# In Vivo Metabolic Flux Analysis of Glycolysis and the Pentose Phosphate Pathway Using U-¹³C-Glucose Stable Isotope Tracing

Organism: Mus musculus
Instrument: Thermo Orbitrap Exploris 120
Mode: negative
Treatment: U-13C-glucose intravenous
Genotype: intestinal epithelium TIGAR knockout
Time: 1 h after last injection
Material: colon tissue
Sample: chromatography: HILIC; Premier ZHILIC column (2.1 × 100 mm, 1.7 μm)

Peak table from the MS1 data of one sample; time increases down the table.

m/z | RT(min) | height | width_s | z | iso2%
87.0087 | 6.00 | 8.6e5 | 7 | - | -
329.0280 | 6.00 | 8.6e5 | 2 | - | -
789.4450 | 6.00 | 7.5e5 | 4 | 2 | -
166.9751 | 6.00 | 7.3e5 | 2 | - | -
147.0299 | 6.00 | 6.5e5 | 3 | - | -
158.9234 | 6.00 | 5.9e5 | 3 | - | -
262.9630 | 6.00 | 5.5e5 | 2 | - | -
607.9242 | 6.00 | 5.0e5 | 4 | - | -
561.9075 | 6.00 | 4.6e5 | 4 | - | -
561.1687 | 6.00 | 3.0e5 | 2 | - | -
529.9552 | 6.00 | 2.9e5 | 3 | - | -
798.9306 | 6.00 | 2.9e5 | 3 | 2 | -
136.0242 | 6.00 | 2.8e5 | 2 | - | -
991.6916 | 6.00 | 2.5e5 | 2 | - | -
603.9564 | 6.01 | 1.9e6 | 4 | 1 | -
524.9617 | 6.01 | 1.8e6 | 4 | 2 | -
547.9447 | 6.01 | 1.7e6 | 2 | 1 | -
203.0866 | 6.01 | 1.7e6 | 3 | - | -
126.4981 | 6.01 | 8.2e5 | 3 | - | -
264.4740 | 6.01 | 7.9e5 | 4 | - | -
583.9654 | 6.01 | 7.8e5 | 2 | - | -
408.0115 | 6.01 | 7.3e5 | 3 | - | -
158.9257 | 6.01 | 5.8e5 | 3 | - | -
370.9338 | 6.01 | 3.1e5 | 2 | - | -
301.4746 | 6.01 | 3.0e5 | 3 | - | -
75.0088 | 6.01 | 2.6e5 | 8 | - | -
519.4799 | 6.01 | 2.5e5 | 2 | - | -
126.4965 | 6.01 | 2.4e5 | 3 | - | -
623.9019 | 6.01 | 2.4e5 | 4 | - | -
196.0365 | 6.01 | 2.1e5 | 3 | - | -
590.9797 | 6.01 | 2.1e5 | 4 | - | -
201.0710 | 6.01 | 9.2e5 | 3 | - | -
523.9903 | 6.01 | 7.1e5 | 3 | - | -
591.0847 | 6.01 | 6.5e5 | 2 | 1 | -
146.0459 | 6.01 | 5.5e5 | 2 | - | -
528.4579 | 6.01 | 4.2e5 | 4 | - | -
534.4477 | 6.01 | 4.0e5 | 3 | 2 | -
158.9391 | 6.01 | 4.0e5 | 5 | - | -
594.0953 | 6.01 | 3.7e5 | 2 | - | -
593.0914 | 6.01 | 3.2e5 | 2 | - | -
503.9996 | 6.01 | 2.7e5 | 2 | - | -
417.0170 | 6.01 | 2.4e5 | 3 | - | -
652.0463 | 6.01 | 2.2e5 | 2 | - | -
265.1480 | 6.02 | 6.4e5 | 3 | - | -
174.9925 | 6.02 | 2.8e5 | 3 | - | -
120.0316 | 6.02 | 2.7e5 | 57 | - | -
429.0318 | 6.02 | 2.3e5 | 4 | - | -
799.9303 | 6.02 | 2.3e5 | 2 | 2 | -
1034.9527 | 6.02 | 1.7e6 | 4 | 1 | 29
410.9139 | 6.02 | 1.5e6 | 4 | 1 | 15
605.9136 | 6.02 | 4.8e5 | 3 | - | -
1042.9430 | 6.02 | 3.5e5 | 4 | 2 | -
466.0020 | 6.02 | 3.4e5 | 4 | - | -
1035.4544 | 6.02 | 3.2e5 | 2 | 2 | -
518.9767 | 6.02 | 2.8e5 | 3 | - | -
302.0518 | 6.02 | 2.7e5 | 3 | - | -
545.4318 | 6.02 | 2.5e5 | 3 | - | -
482.9611 | 6.02 | 2.4e5 | 4 | - | -
781.4560 | 6.03 | 1.2e6 | 4 | 2 | -
790.4461 | 6.03 | 4.7e5 | 3 | - | -
535.9487 | 6.03 | 4.2e5 | 3 | 2 | -
394.9007 | 6.03 | 3.8e5 | 4 | - | -
589.9760 | 6.03 | 1.1e6 | 4 | - | -
915.2404 | 6.03 | 4.0e5 | 3 | - | -
528.9742 | 6.03 | 2.2e5 | 8 | - | -
92.0345 | 6.03 | 2.1e5 | 32 | - | -
192.0231 | 6.04 | 1.7e6 | 1 | - | -
117.0104 | 6.04 | 2.3e5 | 3 | - | -
625.9348 | 6.05 | 4.1e5 | 4 | - | -
254.9816 | 6.05 | 3.5e5 | 2 | - | -
792.4458 | 6.05 | 2.4e5 | 4 | 2 | -
711.0225 | 6.05 | 2.2e5 | 5 | 1 | -
527.9703 | 6.05 | 1.6e6 | 9 | - | -
543.9446 | 6.05 | 8.9e5 | 8 | 1 | -
609.9607 | 6.06 | 2.5e5 | 6 | 1 | -
194.0296 | 6.06 | 2.4e5 | 2 | - | -
274.8722 | 6.06 | 2.9e5 | 4 | - | -
89.0244 | 6.07 | 7.9e5 | 7 | - | -
196.8949 | 6.07 | 1.2e6 | 5 | - | -
766.0181 | 6.07 | 3.0e5 | 2 | 1 | -
561.0085 | 6.07 | 3.0e5 | 2 | 1 | 16
393.4902 | 6.07 | 2.3e5 | 2 | 2 | -
129.0193 | 6.08 | 5.6e5 | 2 | - | -
318.9892 | 6.08 | 4.5e5 | 2 | - | -
436.9250 | 6.08 | 4.1e5 | 2 | 1 | -
272.8832 | 6.08 | 3.0e5 | 9 | - | -
788.0000 | 6.08 | 2.8e5 | 3 | 1 | -
178.8842 | 6.08 | 2.8e5 | 4 | - | -
579.0191 | 6.08 | 2.6e5 | 2 | - | -
313.0041 | 6.08 | 2.5e5 | 4 | - | -
112.0121 | 6.08 | 8.9e5 | 2 | - | -
336.9998 | 6.08 | 6.8e5 | 2 | - | -
282.9531 | 6.08 | 2.6e5 | 3 | - | -
501.0893 | 6.08 | 2.6e5 | 2 | - | -
803.9742 | 6.08 | 2.4e5 | 2 | - | -
468.9610 | 6.08 | 2.2e5 | 2 | - | -
541.0342 | 6.08 | 2.1e5 | 2 | - | -
241.0595 | 6.09 | 1.2e6 | 4 | - | -
448.0254 | 6.09 | 7.6e5 | 2 | 1 | -
197.8950 | 6.09 | 2.1e5 | 4 | - | -
287.9211 | 6.09 | 8.0e5 | 3 | 1 | -
373.9887 | 6.09 | 4.3e5 | 2 | - | -
285.9110 | 6.09 | 2.3e5 | 3 | - | -
187.9957 | 6.10 | 1.6e6 | 3 | - | -
370.9786 | 6.10 | 6.3e5 | 2 | 1 | 16
480.0930 | 6.10 | 5.9e5 | 3 | 1 | -
116.0071 | 6.10 | 4.9e5 | 9 | - | -
244.9524 | 6.10 | 3.8e5 | 4 | - | -
402.0807 | 6.10 | 3.5e5 | 2 | - | -
164.9050 | 6.10 | 2.9e5 | 3 | - | -
226.9419 | 6.10 | 1.1e6 | 4 | 1 | 6
112.0517 | 6.10 | 7.6e5 | 7 | - | -
306.0766 | 6.10 | 5.5e5 | 10 | 1 | -
229.9519 | 6.10 | 2.8e5 | 4 | - | -
275.0885 | 6.11 | 1.0e6 | 2 | 1 | 12
624.0476 | 6.11 | 2.1e5 | 3 | 1 | -
621.0376 | 6.12 | 5.5e5 | 3 | 1 | -
195.9058 | 6.12 | 4.4e5 | 10 | - | -
275.0174 | 6.12 | 2.3e5 | 2 | 1 | -
134.0176 | 6.12 | 1.4e6 | 4 | - | -
128.0354 | 6.12 | 2.9e5 | 9 | - | -
503.0920 | 6.12 | 2.6e5 | 2 | 1 | -
173.0091 | 6.13 | 1.0e6 | 1 | - | -
236.9880 | 6.13 | 3.3e5 | 8 | - | -
417.0243 | 6.14 | 4.0e5 | 2 | 1 | -
117.0104 | 6.14 | 2.3e5 | 2 | - | -
136.8917 | 6.14 | 2.2e5 | 14 | - | -
134.8947 | 6.14 | 5.9e5 | 8 | - | -
475.0607 | 6.14 | 4.7e5 | 3 | 1 | 10
336.0161 | 6.14 | 4.5e5 | 3 | 1 | -
132.0303 | 6.14 | 3.3e5 | 3 | - | -
117.9287 | 6.14 | 2.2e5 | 8 | - | -
388.9930 | 6.14 | 1.2e6 | 2 | 1 | 4
168.0302 | 6.14 | 5.8e5 | 2 | 1 | -
155.0462 | 6.14 | 2.8e5 | 2 | - | -
311.0497 | 6.14 | 2.7e5 | 2 | - | -
227.0674 | 6.14 | 2.2e5 | 3 | - | -
147.0299 | 6.15 | 2.7e5 | 4 | - | -
303.0834 | 6.15 | 2.5e5 | 5 | - | -
285.0729 | 6.16 | 5.0e5 | 2 | 1 | -
247.0572 | 6.16 | 3.3e5 | 3 | 1 | -
229.0466 | 6.17 | 8.4e5 | 3 | 1 | -
423.9929 | 6.17 | 3.9e5 | 3 | 1 | -
338.0665 | 6.17 | 1.1e6 | 2 | 1 | -
87.0087 | 6.18 | 1.1e6 | 4 | - | -
174.0125 | 6.18 | 3.4e5 | 5 | - | -
130.9986 | 6.18 | 2.6e5 | 8 | - | -
650.1557 | 6.18 | 2.2e5 | 2 | 1 | -
71.0139 | 6.18 | 5.7e5 | 5 | - | -
386.0334 | 6.18 | 4.2e5 | 2 | - | -
172.9579 | 6.18 | 2.3e5 | 8 | - | -
173.0092 | 6.19 | 1.5e6 | 4 | - | -
116.9286 | 6.19 | 2.0e6 | 10 | - | -
134.8948 | 6.19 | 5.6e5 | 2 | - | -
147.0299 | 6.19 | 2.9e5 | 22 | - | -
87.0087 | 6.20 | 1.2e6 | 2 | - | -
129.0194 | 6.20 | 8.9e5 | 7 | - | -
134.0472 | 6.20 | 4.7e5 | 7 | - | -
154.9474 | 6.20 | 3.2e5 | 9 | - | -
113.0155 | 6.21 | 9.4e5 | 1 | - | -
112.0517 | 6.21 | 7.0e5 | 2 | - | -
261.0728 | 6.22 | 9.1e5 | 2 | 1 | -
114.0188 | 6.22 | 3.5e5 | 6 | - | -
388.0651 | 6.22 | 2.6e5 | 2 | - | -
129.0194 | 6.22 | 9.8e5 | 2 | - | -
113.0155 | 6.23 | 1.1e6 | 2 | - | -
780.0243 | 6.23 | 3.9e5 | 3 | - | -
764.0502 | 6.23 | 1.0e6 | 2 | 1 | 10
85.0295 | 6.23 | 8.1e5 | 15 | - | -
184.9857 | 6.23 | 8.0e5 | 2 | - | -
184.9547 | 6.23 | 2.8e5 | 3 | - | -
840.0433 | 6.23 | 2.1e5 | 3 | - | -
87.0087 | 6.23 | 1.5e6 | 3 | - | -
194.0298 | 6.23 | 1.2e6 | 22 | - | -
130.9986 | 6.23 | 3.9e5 | 11 | - | -
82.4525 | 6.24 | 3.8e5 | 2 | - | -
372.9707 | 6.24 | 2.3e5 | 15 | - | -
78.9590 | 6.24 | 8.8e5 | 1 | - | -
179.0561 | 6.24 | 3.9e5 | 9 | - | -
168.9894 | 6.24 | 3.8e5 | 34 | - | -
293.9971 | 6.24 | 3.1e5 | 11 | - | -
294.9934 | 6.25 | 1.2e6 | 14 | 1 | -
115.0037 | 6.25 | 1.2e6 | 4 | - | -
337.0405 | 6.25 | 3.6e5 | 10 | 1 | -
191.0141 | 6.25 | 2.5e5 | 5 | - | -
113.0155 | 6.25 | 9.1e5 | 2 | - | -
89.0244 | 6.25 | 7.1e5 | 6 | - | -
287.9211 | 6.25 | 2.2e5 | 4 | - | -
96.9601 | 6.26 | 6.4e5 | 5 | - | -
134.0176 | 6.26 | 5.7e5 | 5 | - | -
623.4994 | 6.26 | 3.1e5 | 3 | 2 | -
526.9251 | 6.26 | 2.3e5 | 5 | 1 | -
88.0404 | 6.26 | 2.2e5 | 4 | - | -
140.9649 | 6.26 | 3.3e5 | 3 | - | -
542.9280 | 6.27 | 1.3e6 | 3 | 1 | 6
284.9109 | 6.27 | 6.5e5 | 5 | - | -
746.9173 | 6.27 | 3.5e5 | 2 | 1 | 17
524.9175 | 6.27 | 3.5e5 | 3 | 1 | 67
410.9139 | 6.27 | 3.1e5 | 3 | 1 | -
754.9060 | 6.27 | 2.4e5 | 2 | 2 | -
542.8993 | 6.27 | 2.1e5 | 4 | - | -
504.9433 | 6.27 | 1.7e6 | 4 | - | -
251.9617 | 6.27 | 8.4e5 | 3 | - | -
112.0517 | 6.27 | 7.5e5 | 3 | - | -
392.9033 | 6.27 | 5.6e5 | 3 | 1 | -
487.9779 | 6.27 | 5.4e5 | 3 | 1 | -
602.9078 | 6.27 | 2.8e5 | 4 | 1 | -
546.8652 | 6.27 | 2.5e5 | 2 | - | -
757.9093 | 6.27 | 2.4e5 | 2 | 1 | -
735.9305 | 6.27 | 2.2e5 | 2 | 2 | -
493.9459 | 6.28 | 1.4e6 | 2 | 2 | -
520.9174 | 6.28 | 9.0e5 | 4 | 1 | 10
486.9747 | 6.28 | 6.5e5 | 3 | - | -
966.9294 | 6.28 | 6.1e5 | 2 | 1 | 14
988.8996 | 6.28 | 4.7e5 | 2 | 1 | 18
504.9311 | 6.28 | 4.1e5 | 3 | 1 | -
580.9293 | 6.28 | 3.2e5 | 4 | - | -
512.9248 | 6.28 | 2.4e5 | 2 | 2 | -
191.0148 | 6.28 | 2.4e5 | 5 | - | -
89.0244 | 6.28 | 6.5e5 | 4 | - | -
116.9286 | 6.29 | 1.1e6 | 3 | - | -
112.0517 | 6.29 | 7.4e5 | 2 | 1 | -
166.9751 | 6.29 | 5.9e5 | 1 | - | -
88.0121 | 6.29 | 2.4e5 | 21 | - | -
173.0091 | 6.30 | 2.0e6 | 2 | - | -
450.9720 | 6.30 | 6.4e5 | 3 | - | -
184.9548 | 6.30 | 6.1e5 | 7 | - | -
140.9650 | 6.30 | 4.3e5 | 4 | - | -
836.9729 | 6.30 | 4.0e5 | 2 | 1 | 11
858.9434 | 6.30 | 2.5e5 | 2 | 1 | -
452.9297 | 6.30 | 1.5e6 | 2 | 1 | -
428.9675 | 6.30 | 4.3e5 | 2 | 2 | -
538.9974 | 6.30 | 2.3e5 | 2 | 1 | -
115.0039 | 6.31 | 9.0e5 | 2 | - | -
273.0381 | 6.31 | 4.4e5 | 2 | - | -
195.0331 | 6.31 | 3.3e5 | 23 | - | -
87.0087 | 6.31 | 1.5e6 | 1 | - | -
325.5196 | 6.31 | 1.2e6 | 4 | 2 | -
390.9603 | 6.31 | 7.5e5 | 3 | 1 | 9
728.9987 | 6.31 | 4.7e5 | 2 | 1 | -
114.0188 | 6.31 | 3.2e5 | 4 | - | -
175.0158 | 6.31 | 2.3e5 | 2 | - | -
374.9863 | 6.32 | 1.4e6 | 3 | 1 | 5
113.0155 | 6.32 | 1.1e6 | 3 | - | -
520.9868 | 6.32 | 5.8e5 | 2 | 1 | 12
191.0141 | 6.32 | 2.7e5 | 6 | 1 | -
744.9725 | 6.32 | 2.6e5 | 2 | - | -
690.0028 | 6.32 | 2.2e5 | 4 | 1 | -
434.9950 | 6.32 | 2.1e5 | 2 | - | -
112.0517 | 6.32 | 7.2e5 | 2 | - | -
96.9696 | 6.32 | 7.1e5 | 7 | - | -
273.0018 | 6.32 | 4.9e5 | 2 | 1 | 22
674.0287 | 6.32 | 4.2e5 | 4 | 1 | -
248.8898 | 6.32 | 2.6e5 | 3 | - | -
87.0087 | 6.33 | 1.4e6 | 2 | - | -
115.0037 | 6.33 | 1.1e6 | 2 | - | -
169.9852 | 6.33 | 1.0e6 | 2 | - | -
197.8950 | 6.33 | 5.9e5 | 3 | 1 | -
151.9746 | 6.33 | 3.3e5 | 2 | - | -
229.9519 | 6.33 | 2.9e5 | 3 | - | -
180.9000 | 6.33 | 2.5e5 | 3 | - | -
376.9137 | 6.33 | 2.4e5 | 2 | - | -
88.0404 | 6.33 | 2.2e5 | 3 | - | -
267.8999 | 6.33 | 2.2e5 | 3 | - | -
178.8843 | 6.33 | 1.4e6 | 3 | - | -
269.9105 | 6.33 | 7.0e5 | 3 | 1 | -
334.9576 | 6.33 | 3.8e5 | 2 | 1 | -
344.8776 | 6.33 | 3.3e5 | 3 | - | -
226.9419 | 6.34 | 9.6e5 | 3 | 1 | 6
148.9646 | 6.34 | 9.5e5 | 3 | 1 | 10
156.9364 | 6.34 | 6.1e5 | 2 | - | -
194.9004 | 6.34 | 3.2e5 | 3 | - | -
244.9525 | 6.34 | 2.9e5 | 3 | 1 | -
112.0517 | 6.35 | 7.4e5 | 2 | - | -
463.9990 | 6.36 | 7.8e5 | 3 | 1 | 5
141.0170 | 6.36 | 3.7e5 | 2 | - | -
479.9731 | 6.36 | 3.6e5 | 3 | 1 | -
116.9286 | 6.37 | 1.7e6 | 2 | - | -
87.0087 | 6.37 | 1.4e6 | 4 | - | -
134.8947 | 6.37 | 4.1e5 | 2 | - | -
230.1510 | 6.37 | 3.3e5 | 5 | - | -
114.0188 | 6.37 | 2.9e5 | 1 | - | -
115.0037 | 6.37 | 1.2e6 | 5 | - | -
154.9474 | 6.37 | 3.6e5 | 3 | - | -
463.9866 | 6.37 | 2.1e5 | 4 | - | -
116.9286 | 6.38 | 1.7e6 | 2 | - | -
115.0037 | 6.38 | 1.4e6 | 1 | - | -
112.0517 | 6.38 | 6.9e5 | 1 | - | -
154.9474 | 6.38 | 3.4e5 | 3 | - | -
194.9058 | 6.39 | 1.8e6 | 5 | - | -
134.8947 | 6.39 | 4.8e5 | 2 | - | -
78.9590 | 6.40 | 7.7e5 | 3 | - | -
134.0472 | 6.40 | 3.7e5 | 11 | 1 | -
172.9579 | 6.40 | 2.4e5 | 6 | - | -
254.9817 | 6.41 | 6.6e5 | 3 | 1 | 8
89.0244 | 6.41 | 6.5e5 | 8 | - | -
705.0203 | 6.41 | 2.5e5 | 3 | 1 | 50
689.0464 | 6.41 | 4.6e5 | 3 | 1 | 44
655.1096 | 6.41 | 3.2e5 | 3 | 1 | 14
114.0188 | 6.41 | 3.0e5 | 3 | - | -
236.9880 | 6.41 | 2.2e5 | 4 | 1 | -
134.8947 | 6.42 | 3.0e5 | 2 | - | -
129.0194 | 6.42 | 1.0e6 | 14 | - | -
554.1232 | 6.42 | 3.7e5 | 3 | 1 | 15
671.0834 | 6.42 | 2.3e5 | 3 | - | -
130.0227 | 6.43 | 2.3e5 | 21 | - | -
87.0087 | 6.43 | 1.3e6 | 2 | - | -
113.0155 | 6.43 | 1.1e6 | 6 | - | -
711.0698 | 6.43 | 3.2e5 | 6 | - | -
175.0158 | 6.43 | 2.2e5 | 8 | - | -
74.1187 | 6.43 | 2.1e5 | 6 | - | -
112.0517 | 6.44 | 8.0e5 | 7 | - | -
130.9986 | 6.44 | 3.9e5 | 8 | - | -
114.0188 | 6.44 | 3.6e5 | 4 | - | -
202.0788 | 6.45 | 1.2e6 | 6 | 1 | -
306.0766 | 6.45 | 1.7e6 | 7 | 1 | 5
128.0353 | 6.45 | 7.3e5 | 2 | 1 | -
670.0611 | 6.45 | 6.3e5 | 6 | 1 | 16
334.0263 | 6.45 | 6.2e5 | 5 | 2 | -
333.0286 | 6.46 | 1.3e6 | 5 | 2 | -
338.0487 | 6.46 | 1.2e6 | 4 | 1 | 10
307.0753 | 6.46 | 2.8e5 | 3 | 2 | -
87.0087 | 6.46 | 1.4e6 | 4 | - | -
306.0667 | 6.46 | 1.3e6 | 3 | 2 | -
85.0295 | 6.46 | 8.7e5 | 8 | - | -
361.9962 | 6.46 | 5.2e5 | 4 | 1 | 48
203.0866 | 6.46 | 5.2e5 | 6 | - | -
201.0710 | 6.46 | 3.3e5 | 5 | - | -
306.0572 | 6.46 | 2.2e5 | 5 | - | -
402.9949 | 6.46 | 1.7e6 | 3 | 1 | -
254.0783 | 6.46 | 5.7e5 | 4 | 1 | -
296.0635 | 6.46 | 4.8e5 | 3 | 2 | -
143.0462 | 6.46 | 3.3e5 | 4 | - | -
616.1627 | 6.46 | 2.8e5 | 5 | - | -
584.0437 | 6.47 | 1.4e6 | 3 | - | -
203.0496 | 6.47 | 3.7e5 | 4 | 1 | -
205.0353 | 6.47 | 3.6e5 | 4 | - | -
323.0287 | 6.47 | 2.3e5 | 3 | - | -
129.0194 | 6.48 | 1.0e6 | 3 | - | -
179.0561 | 6.48 | 3.8e5 | 17 | - | -
173.1044 | 6.49 | 6.4e5 | 2 | - | -
286.0504 | 6.49 | 5.0e5 | 4 | - | -
191.0145 | 6.49 | 2.8e5 | 2 | - | -
88.0404 | 6.49 | 2.1e5 | 2 | - | -
194.9058 | 6.50 | 1.4e6 | 1 | - | -
649.1014 | 6.50 | 1.2e6 | 8 | 1 | 19
116.9286 | 6.50 | 1.1e6 | 1 | - | -
655.1096 | 6.51 | 4.4e5 | 4 | 1 | 10
671.0841 | 6.51 | 3.6e5 | 4 | 1 | -
639.1396 | 6.51 | 2.9e5 | 3 | 1 | -
236.9880 | 6.51 | 2.8e5 | 4 | 1 | -
134.0176 | 6.52 | 7.1e5 | 30 | - | -
112.0517 | 6.52 | 6.7e5 | 3 | - | -
116.0071 | 6.52 | 2.8e5 | 2 | - | -
115.0037 | 6.52 | 1.3e6 | 3 | - | -
134.8947 | 6.52 | 4.9e5 | 12 | - | -
71.0139 | 6.52 | 3.8e5 | 2 | - | -
141.0170 | 6.53 | 4.0e5 | 5 | - | -
173.1044 | 6.54 | 1.4e6 | 5 | - | -
115.0037 | 6.54 | 1.4e6 | 2 | - | -
131.0826 | 6.55 | 5.7e5 | 8 | 1 | -
112.0123 | 6.55 | 5.7e5 | 3 | - | -
166.9838 | 6.55 | 3.0e5 | 3 | - | -
134.0473 | 6.55 | 2.9e5 | 2 | - | -
195.9058 | 6.56 | 6.5e5 | 3 | - | -
255.1075 | 6.56 | 3.0e5 | 10 | - | -
78.9590 | 6.56 | 2.9e5 | 6 | - | -
166.9837 | 6.56 | 2.9e5 | 1 | - | -
112.0517 | 6.57 | 6.2e5 | 3 | - | -
87.0087 | 6.57 | 3.7e5 | 13 | - | -
111.0088 | 6.58 | 2.0e6 | 2 | - | -
115.0037 | 6.58 | 1.1e6 | 1 | - | -
112.0517 | 6.60 | 6.1e5 | 2 | - | -
147.0299 | 6.60 | 2.2e5 | 5 | - | -
201.0255 | 6.62 | 9.8e5 | 3 | - | -
195.9058 | 6.62 | 7.6e5 | 4 | - | -
192.9114 | 6.62 | 2.8e5 | 6 | - | -
112.0517 | 6.63 | 6.0e5 | 2 | - | -
112.0517 | 6.65 | 5.9e5 | 1 | - | -
78.9590 | 6.65 | 2.6e5 | 5 | - | -
134.0472 | 6.66 | 2.9e5 | 8 | - | -
195.9058 | 6.68 | 7.9e5 | 3 | - | -
115.0037 | 6.69 | 8.7e5 | 2 | - | -
172.9579 | 6.69 | 6.6e5 | 11 | - | -
201.0255 | 6.69 | 1.1e6 | 5 | - | -
154.9474 | 6.69 | 1.0e6 | 12 | - | -
134.8947 | 6.69 | 3.9e5 | 2 | - | -
112.9373 | 6.69 | 3.1e5 | 2 | - | -
192.9114 | 6.69 | 2.9e5 | 6 | - | -
179.0561 | 6.69 | 2.9e5 | 7 | - | -
201.0255 | 6.71 | 1.1e6 | 2 | - | -
112.0517 | 6.71 | 6.3e5 | 3 | - | -
166.9838 | 6.71 | 3.4e5 | 12 | - | -
195.9058 | 6.72 | 7.4e5 | 1 | - | -
145.0983 | 6.72 | 7.7e5 | 1 | - | -
172.9579 | 6.72 | 6.7e5 | 2 | - | -
195.9058 | 6.74 | 7.6e5 | 1 | - | -
71.0139 | 6.74 | 2.4e5 | 1 | - | -
78.9590 | 6.74 | 3.2e5 | 2 | - | -
227.1014 | 6.75 | 3.6e5 | 17 | - | -
